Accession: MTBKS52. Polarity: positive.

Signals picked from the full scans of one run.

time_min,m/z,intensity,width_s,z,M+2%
15.91,678.674,6.2e1,14,-,-
15.91,600.547,6.1e1,9,-,-
15.91,496.483,5.9e1,10,-,-
15.91,609.596,5.7e1,11,-,-
15.91,692.676,4.4e1,3,-,-
15.91,665.675,3.6e1,6,-,-
15.91,557.572,2.6e1,5,-,-
15.91,721.735,1.8e1,7,-,-
15.91,105.952,1.1e1,14,-,-
15.91,498.494,6.4e1,6,-,-
15.91,635.616,6.4e1,5,-,-
15.91,549.511,5.1e1,9,-,-
15.91,566.873,2.2e1,5,-,-
15.91,436.374,2.0e1,9,-,-
15.91,170.095,1.4e1,4,-,-
15.92,541.537,4.4e1,21,-,-
15.92,527.242,1.4e1,6,-,-
15.93,644.595,7.0e1,5,-,-
15.93,605.574,6.9e1,19,-,-
15.93,508.473,6.0e1,5,-,-
15.93,523.505,4.4e1,4,-,-
15.93,670.619,4.1e1,32,-,-
15.93,112.517,3.0e1,12,-,-
15.93,478.433,2.6e1,6,-,-
15.93,469.457,1.3e1,6,-,-
15.94,553.543,6.9e1,31,-,-
15.94,505.241,2.7e1,7,-,-
15.94,529.231,1.3e1,5,-,-
15.95,628.574,6.2e1,7,-,-
15.95,539.534,5.9e1,5,-,-
15.95,690.670,5.1e1,4,-,-
15.95,642.584,5.0e1,12,-,-
15.95,584.582,4.7e1,2,-,-
15.95,527.528,3.7e1,18,-,-
15.95,146.976,3.2e1,5,-,-
15.95,103.956,2.4e1,17,-,-
15.95,729.670,2.3e1,3,-,-
15.95,223.980,1.8e1,5,-,-
15.95,756.711,1.6e1,5,-,-
15.95,165.994,1.3e1,4,-,-
15.96,520.475,6.4e1,15,-,-
15.96,591.564,6.0e1,4,-,-
15.96,656.599,5.5e1,23,-,-
15.96,615.546,4.6e1,5,-,-
15.96,113.014,3.2e1,4,-,-
15.96,362.924,2.1e1,6,-,-
15.96,760.729,1.9e1,5,-,-
15.96,641.657,1.3e1,7,-,-
15.97,567.550,6.7e1,3,-,-
15.97,498.502,6.0e1,5,-,-
15.97,484.486,3.4e1,3,-,-
15.97,492.449,3.3e1,5,-,-
15.97,466.430,2.5e1,4,-,-
15.97,504.446,2.0e1,4,-,-
15.97,490.430,1.8e1,6,-,-
15.97,149.929,1.7e1,5,-,-
15.97,243.877,1.5e1,6,-,-
15.97,185.107,1.1e1,5,-,-
15.97,556.574,6.9e1,6,-,-
15.97,579.563,6.9e1,28,-,-
15.97,572.513,4.6e1,7,-,-
15.97,661.645,3.9e1,4,-,-
15.97,643.568,3.8e1,5,-,-
15.97,668.609,3.7e1,5,-,-
15.97,677.673,3.0e1,6,-,-
15.97,533.472,2.8e1,7,-,-
15.97,102.080,2.4e1,5,-,-
15.97,429.313,1.3e1,4,-,-
15.98,674.644,6.3e1,14,-,-
15.98,644.606,6.3e1,7,-,-
15.98,614.547,6.2e1,8,-,-
15.98,623.606,5.8e1,6,-,-
15.98,542.550,5.5e1,8,-,-
15.98,494.465,5.4e1,12,-,-
15.98,430.912,4.2e1,5,-,-
15.98,612.531,3.5e1,4,-,-
15.98,514.530,3.2e1,9,-,-
15.98,557.564,3.0e1,6,-,-
15.98,728.693,2.7e1,6,-,-
15.98,701.663,2.6e1,4,-,-
15.98,487.358,2.5e1,5,-,-
15.99,686.659,4.1e1,5,-,-
15.99,141.984,3.3e1,3,-,-
15.99,507.461,2.8e1,7,-,-
15.99,726.677,2.8e1,5,-,-
16.00,558.488,4.5e1,9,-,-
16.00,718.701,3.9e1,10,-,-
16.00,639.655,3.3e1,2,-,-
16.00,481.450,1.3e1,3,-,-
16.01,143.956,5.6e1,6,-,-
16.01,532.477,5.1e1,36,-,-
16.01,623.620,5.0e1,4,-,-
16.01,702.675,4.7e1,24,-,-
16.01,140.989,4.3e1,4,-,-
16.01,696.656,3.6e1,8,-,-
16.01,544.482,3.4e1,7,-,-
16.01,698.637,3.4e1,3,-,-
16.01,518.455,3.2e1,6,-,-
16.01,129.987,2.6e1,17,-,-
16.01,313.240,2.3e1,5,-,-
16.01,339.280,2.3e1,5,-,-
16.01,499.504,2.3e1,3,-,-
16.02,560.506,7.1e1,18,1,-
16.02,591.549,6.5e1,6,-,-
16.02,498.490,5.8e1,4,-,-
16.02,612.628,3.5e1,9,-,-
16.02,265.958,3.4e1,4,-,-
16.02,142.987,2.6e1,8,-,-
16.02,652.652,6.6e1,12,-,-
16.02,688.658,5.9e1,24,-,-
16.02,111.518,4.6e1,14,-,-
16.02,532.473,4.3e1,4,-,-
16.02,383.294,4.2e1,3,-,-
16.02,716.697,3.7e1,6,-,-
16.02,598.622,3.0e1,6,-,-
16.02,653.532,1.7e1,5,-,-
16.02,357.258,1.1e1,5,-,-
16.03,595.580,7.1e1,9,-,-
16.03,666.671,6.5e1,5,-,-
16.03,577.536,5.8e1,5,-,-
16.03,397.284,4.7e1,4,-,-
16.03,480.443,4.2e1,6,-,-
16.03,654.589,3.2e1,3,-,-
16.03,740.679,2.6e1,9,-,-
16.03,355.286,1.9e1,6,-,-
16.03,524.815,1.2e1,4,-,-
16.04,664.657,6.9e1,8,-,-
16.04,674.635,6.0e1,4,-,-
16.04,586.521,5.3e1,4,-,-
16.04,629.569,4.7e1,9,-,-
16.04,544.482,3.4e1,7,-,-
16.04,407.326,3.0e1,7,-,-
16.04,693.692,2.8e1,7,-,-
16.04,471.330,2.1e1,5,-,-
16.04,697.646,1.9e1,4,-,-
16.05,551.522,5.9e1,7,-,-
16.05,496.476,5.7e1,6,-,-
16.05,661.633,4.1e1,7,-,-
16.05,312.315,1.5e1,4,-,-
16.05,457.341,1.5e1,3,-,-
16.06,690.677,6.7e1,7,-,-
16.06,678.677,6.5e1,10,1,-
16.06,658.622,6.3e1,7,-,-
16.06,555.558,5.7e1,7,-,-
16.06,525.515,5.1e1,5,-,-
16.06,649.622,4.5e1,3,-,-
16.06,643.588,4.3e1,9,-,-
16.06,542.557,4.2e1,5,-,-
16.06,626.549,4.0e1,7,-,-
16.06,484.485,3.2e1,5,-,-
16.06,570.481,2.8e1,7,-,-
16.06,471.338,2.3e1,5,-,-
16.06,746.747,2.2e1,5,-,-
16.07,706.706,3.6e1,9,-,-
16.07,701.661,2.5e1,3,-,-
16.07,487.353,2.0e1,4,-,-
16.07,493.456,1.8e1,5,-,-
16.07,136.018,1.7e1,7,-,-
16.08,498.496,5.2e1,2,-,-
16.08,500.506,3.5e1,6,-,-
16.08,140.992,3.3e1,11,-,-
16.08,717.696,2.1e1,11,-,-
16.08,729.688,1.9e1,5,-,-
16.08,569.568,5.3e1,7,-,-
16.08,667.677,2.8e1,7,-,-
16.09,682.626,3.8e1,7,-,-
16.09,544.473,3.5e1,9,-,-
16.09,703.687,2.8e1,14,-,-
16.09,456.445,2.3e1,9,-,-
16.09,497.471,2.3e1,5,-,-
16.09,719.704,2.1e1,5,-,-
16.09,748.747,2.0e1,6,-,-
16.09,138.974,1.2e1,5,-,-
16.10,674.646,6.5e1,7,-,-
16.10,498.491,5.4e1,22,-,-
16.10,684.628,3.7e1,7,-,-
16.10,691.680,3.5e1,7,-,-
16.10,687.646,3.2e1,9,-,-
16.10,726.670,2.7e1,7,-,-
16.10,756.718,1.8e1,5,-,-
16.11,556.570,5.3e1,7,-,-
16.11,699.635,1.9e1,4,-,-
16.11,449.356,1.7e1,5,-,-
16.11,667.565,1.7e1,6,-,-
16.12,565.545,6.2e1,14,-,-
16.12,553.534,5.6e1,4,-,-
16.12,652.666,5.4e1,5,-,-
16.12,570.581,4.4e1,4,-,-
16.12,523.499,3.6e1,9,-,-
16.12,556.451,1.9e1,4,-,-
16.12,444.455,1.2e1,4,-,-
16.13,647.619,4.8e1,10,-,-
16.13,143.958,4.8e1,18,-,-
16.13,525.505,4.7e1,6,-,-
16.13,657.596,3.5e1,11,-,-
16.13,243.876,1.3e1,4,-,-
16.13,673.626,4.5e1,5,-,-
16.13,597.605,4.1e1,6,-,-
16.13,528.535,3.5e1,4,-,-
16.13,507.258,2.6e1,3,-,-
